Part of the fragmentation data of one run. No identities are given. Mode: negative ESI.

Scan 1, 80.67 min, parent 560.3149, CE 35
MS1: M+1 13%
253.1672 8
277.2643 36
278.2845 55
514.2444 100
542.3845 5

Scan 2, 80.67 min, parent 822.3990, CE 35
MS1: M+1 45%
254.0724 12
272.2125 12
288.2679 12
306.2052 25
479.5092 11
503.2583 62
515.4507 15
521.5097 25
549.1763 10
685.3141 13
741.1671 10
776.1149 14
778.5633 14
804.3821 100

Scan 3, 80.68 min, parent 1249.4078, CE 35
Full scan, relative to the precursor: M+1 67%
625.2303 16
773.2294 7
817.2626 7
937.1918 100
965.1674 9
991.3871 4
1057.4233 10
1085.1884 33
1110.2677 9
1111.3480 13
1128.2766 7
1129.3098 77
1179.7104 5

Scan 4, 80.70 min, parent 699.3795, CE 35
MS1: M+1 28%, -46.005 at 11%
397.1485 8
653.2521 100

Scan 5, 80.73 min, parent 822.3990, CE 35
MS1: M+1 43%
272.2256 27
306.1682 24
503.5980 25
521.5577 30
549.5018 17
573.8441 16
630.5041 34
647.3752 24
694.6772 15
726.6028 23
761.7796 15
778.2011 36
786.6342 38
804.4552 100

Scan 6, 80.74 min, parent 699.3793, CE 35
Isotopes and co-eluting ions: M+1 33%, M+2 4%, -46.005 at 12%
397.2635 7
653.2337 100

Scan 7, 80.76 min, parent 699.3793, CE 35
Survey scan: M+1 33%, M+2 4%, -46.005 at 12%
397.1553 9
398.1282 5
415.2693 4
442.2765 4
653.3038 14
654.2714 100

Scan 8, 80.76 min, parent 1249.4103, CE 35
625.3795 16
773.1539 7
817.2436 6
937.3490 100
965.1255 8
991.4601 5
1057.3679 9
1085.3409 17
1110.1891 8
1111.1636 10
1129.2129 74

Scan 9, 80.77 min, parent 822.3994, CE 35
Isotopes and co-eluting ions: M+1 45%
288.1268 38
306.2484 66
386.3323 36
515.5052 40
521.5471 37
637.4778 26
690.5880 34
760.4000 37
775.5942 53
776.2532 36
777.5151 28
778.3688 46
786.7355 55
804.4003 100

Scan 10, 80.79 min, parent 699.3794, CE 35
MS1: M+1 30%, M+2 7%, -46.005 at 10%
397.2731 7
653.2283 100

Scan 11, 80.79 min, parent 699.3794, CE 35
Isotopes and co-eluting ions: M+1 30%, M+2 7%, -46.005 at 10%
397.1428 7
398.2177 6
654.2575 100

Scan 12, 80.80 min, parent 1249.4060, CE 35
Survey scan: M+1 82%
625.3376 21
773.3078 8
817.2842 9
937.3523 100
965.0892 7
991.4645 5
1057.3342 13
1085.2793 20
1110.3772 7
1111.3594 5
1128.5961 9
1129.3101 67

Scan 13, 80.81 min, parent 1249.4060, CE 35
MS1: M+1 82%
625.2216 30
626.2417 9
817.1086 11
937.2646 100
938.3331 55
965.0767 8
991.2635 10
1057.3635 13
1058.3442 8
1085.1971 17
1086.3440 10
1111.3688 13
1129.2024 69
1130.1611 48

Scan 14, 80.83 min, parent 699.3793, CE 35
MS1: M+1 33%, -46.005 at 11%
397.2631 7
653.2502 100

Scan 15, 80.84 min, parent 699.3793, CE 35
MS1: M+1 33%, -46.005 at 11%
397.3260 4
398.2706 4
442.2619 5
653.4976 28
654.3032 100
681.7357 5

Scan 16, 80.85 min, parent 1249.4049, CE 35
625.3326 14
745.3795 4
773.2800 9
817.1041 7
937.2682 100
965.2136 10
991.2515 6
1057.3086 8
1085.2964 15
1110.4062 7
1111.3354 7
1128.7639 20
1129.3766 48

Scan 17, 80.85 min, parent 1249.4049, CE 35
625.2634 22
626.3524 9
773.2420 5
817.1622 5
937.2723 100
938.3550 53
1057.3777 12
1058.4617 8
1085.3226 19
1086.4136 11
1111.3722 10
1112.3883 5
1129.1506 73
1130.2623 52

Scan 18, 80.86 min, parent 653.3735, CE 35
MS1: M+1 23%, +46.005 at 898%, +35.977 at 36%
235.1510 8
252.9392 5
305.1460 7
397.2491 100
415.2490 39
515.3062 21
635.3579 4

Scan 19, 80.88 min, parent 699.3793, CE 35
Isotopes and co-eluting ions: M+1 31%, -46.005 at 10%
397.1960 7
653.2402 100

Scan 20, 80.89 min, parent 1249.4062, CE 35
625.2382 17
745.3478 5
773.1739 7
817.1682 7
937.2629 100
965.1991 8
1057.2812 9
1085.2605 24
1110.2109 10
1111.2981 16
1128.5815 11
1129.3357 65

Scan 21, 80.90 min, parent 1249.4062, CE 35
625.3037 18
626.2809 6
773.2378 7
817.1245 8
937.2847 100
938.3412 54
965.1146 7
1057.1948 13
1058.3760 8
1085.2524 18
1086.3741 12
1111.2329 18
1129.2179 77
1130.1838 38

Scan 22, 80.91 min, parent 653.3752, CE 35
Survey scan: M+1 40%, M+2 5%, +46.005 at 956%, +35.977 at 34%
235.0180 8
287.2097 4
305.1443 6
397.2473 100
415.2598 57
515.2731 31

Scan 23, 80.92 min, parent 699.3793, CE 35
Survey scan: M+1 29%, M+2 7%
397.1675 6
653.2220 100

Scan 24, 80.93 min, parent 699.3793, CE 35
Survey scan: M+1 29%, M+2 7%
398.2750 6
653.1581 8
654.2751 100
656.4485 4

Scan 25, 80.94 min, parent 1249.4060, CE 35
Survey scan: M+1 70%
625.3329 24
773.3078 14
817.2965 6
935.6074 4
937.2815 100
965.1157 5
991.3933 9
1057.3245 10
1085.2976 22
1110.4180 8
1111.4104 19
1129.2192 77

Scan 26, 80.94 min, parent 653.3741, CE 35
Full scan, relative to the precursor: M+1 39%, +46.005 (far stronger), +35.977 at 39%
234.9226 5
287.1698 4
305.1835 5
397.1680 100
415.2837 25
515.3791 40
635.1606 9

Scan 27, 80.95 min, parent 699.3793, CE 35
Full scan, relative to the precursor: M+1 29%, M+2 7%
272.1252 5
608.3092 5
642.9987 8
655.2930 100
658.3806 7

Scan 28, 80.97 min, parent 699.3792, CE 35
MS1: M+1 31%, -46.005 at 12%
397.2926 8
653.2811 100

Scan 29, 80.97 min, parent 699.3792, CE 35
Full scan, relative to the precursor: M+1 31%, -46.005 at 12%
397.2465 4
637.0817 6
654.2276 100

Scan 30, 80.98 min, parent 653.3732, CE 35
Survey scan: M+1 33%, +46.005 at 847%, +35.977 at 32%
305.0823 5
311.3021 5
397.2253 100
415.2067 31
515.3015 33
607.1321 7
609.3901 8

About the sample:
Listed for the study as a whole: Petroselinum crispum, blank sample
Acquired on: LTQ-FT (Thermo Fisher Scientific)
Run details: organism: Petroselinum crispum; cultivar: Paramount; tissue: root
Project: LC-MS analysis of parsley
